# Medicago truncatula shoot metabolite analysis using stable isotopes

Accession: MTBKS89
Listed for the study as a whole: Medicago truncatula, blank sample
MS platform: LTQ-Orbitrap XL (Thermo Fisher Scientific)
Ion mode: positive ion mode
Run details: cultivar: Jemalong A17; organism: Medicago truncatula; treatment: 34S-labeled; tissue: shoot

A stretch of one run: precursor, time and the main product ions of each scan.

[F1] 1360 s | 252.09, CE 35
strong (>30%): 206.09 234.00
medium (5-30%): 207.13 235.05

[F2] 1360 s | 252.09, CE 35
strong (>30%): 235.03 207.11
medium (5-30%): 206.35 244.16
weak (<5%): 224.28 195.14

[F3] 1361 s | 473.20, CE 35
strong (>30%): 455.21
medium (5-30%): 225.12 207.20 429.38
weak (<5%): 456.55 383.18 411.25 223.23 189.22 427.40

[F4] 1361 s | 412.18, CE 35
strong (>30%): 338.87 377.09 321.08
medium (5-30%): 394.30 376.47 393.41 230.93 324.21 395.07 302.62

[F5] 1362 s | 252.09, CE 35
strong (>30%): 206.12 234.11
medium (5-30%): 233.47 207.11 235.07

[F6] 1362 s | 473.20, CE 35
strong (>30%): 455.40
medium (5-30%): 225.27 207.10 454.65 429.36
weak (<5%): 224.49 223.26 437.15 383.12 189.16

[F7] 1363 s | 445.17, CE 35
strong (>30%): 197.11
medium (5-30%): 179.12 427.19 409.09
weak (<5%): 231.04 401.28 135.15 161.16 426.38 133.21

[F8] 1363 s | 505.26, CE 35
strong (>30%): 348.25 461.35 486.98 373.11
medium (5-30%): 211.21 473.27 495.66 443.42 459.16 372.49

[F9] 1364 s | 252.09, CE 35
strong (>30%): 235.01 207.11
medium (5-30%): 244.07 206.13
weak (<5%): 195.24 224.21 225.25 211.21 210.33 209.32

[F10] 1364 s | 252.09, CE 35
strong (>30%): 206.10 234.05
medium (5-30%): 233.34 207.18 235.04

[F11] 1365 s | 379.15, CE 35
strong (>30%): 361.16 347.17
weak (<5%): 213.11

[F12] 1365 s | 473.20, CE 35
strong (>30%): 455.21
medium (5-30%): 225.27 207.22 429.25 223.30 224.32
weak (<5%): 189.20 427.36 436.88 464.12

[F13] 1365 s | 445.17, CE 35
strong (>30%): 197.19
medium (5-30%): 427.10 401.18 179.14 409.29
weak (<5%): 231.06 135.10 161.14 389.28 399.20

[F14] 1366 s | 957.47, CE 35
strong (>30%): 939.35 913.48 897.14 825.27 826.96 905.19
medium (5-30%): 947.03 691.57 835.18 925.41

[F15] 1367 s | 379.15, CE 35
strong (>30%): 361.10 347.11
medium (5-30%): 362.14 348.11
weak (<5%): 213.12

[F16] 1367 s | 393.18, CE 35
strong (>30%): 375.14 357.14 145.00
medium (5-30%): 149.05 374.46 230.24 229.26 127.00 231.18 376.58

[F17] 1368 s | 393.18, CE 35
strong (>30%): 377.03 249.03
medium (5-30%): 231.03 376.22 358.44 385.81 129.14 359.29 341.09 333.30

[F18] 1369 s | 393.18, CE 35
strong (>30%): 375.11 145.00 149.05
medium (5-30%): 127.04 357.02 229.23 374.42 279.07 150.09 280.08

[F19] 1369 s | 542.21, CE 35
strong (>30%): 510.17
medium (5-30%): 335.21 524.25 303.20 492.26
weak (<5%): 506.31 208.25

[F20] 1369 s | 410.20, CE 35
strong (>30%): 393.00
medium (5-30%): 392.35 375.08
weak (<5%): 145.07 357.18

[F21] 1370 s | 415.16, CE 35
strong (>30%): 371.26
medium (5-30%): 329.27
weak (<5%): 397.25 311.36

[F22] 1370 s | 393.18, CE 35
strong (>30%): 377.06 249.03 376.16
medium (5-30%): 231.10 359.06 145.07 378.78 341.26 333.16 233.08

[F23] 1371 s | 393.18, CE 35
strong (>30%): 375.09 145.01
medium (5-30%): 127.01 357.06 149.02 249.09 231.01
weak (<5%): 331.20 339.25 213.05

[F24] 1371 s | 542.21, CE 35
strong (>30%): 510.22
medium (5-30%): 335.19 524.22 303.23 492.28
weak (<5%): 506.30 208.24

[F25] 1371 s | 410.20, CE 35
strong (>30%): 393.01
medium (5-30%): 392.40 375.15
weak (<5%): 145.08 357.14

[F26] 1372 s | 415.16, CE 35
strong (>30%): 371.30
medium (5-30%): 329.28

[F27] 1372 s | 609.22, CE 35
strong (>30%): 271.15 591.24 219.21 590.39
medium (5-30%): 467.04 565.38 447.39 592.43 575.97 577.35

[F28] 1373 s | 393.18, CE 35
strong (>30%): 375.07 145.03
medium (5-30%): 127.09 357.06 374.44 231.00 249.08
weak (<5%): 331.04 149.14 339.31

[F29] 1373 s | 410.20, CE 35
strong (>30%): 392.99
medium (5-30%): 375.06
weak (<5%): 145.12

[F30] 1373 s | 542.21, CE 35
strong (>30%): 510.21
medium (5-30%): 335.17 524.29 303.21
weak (<5%): 492.27 506.34 208.16
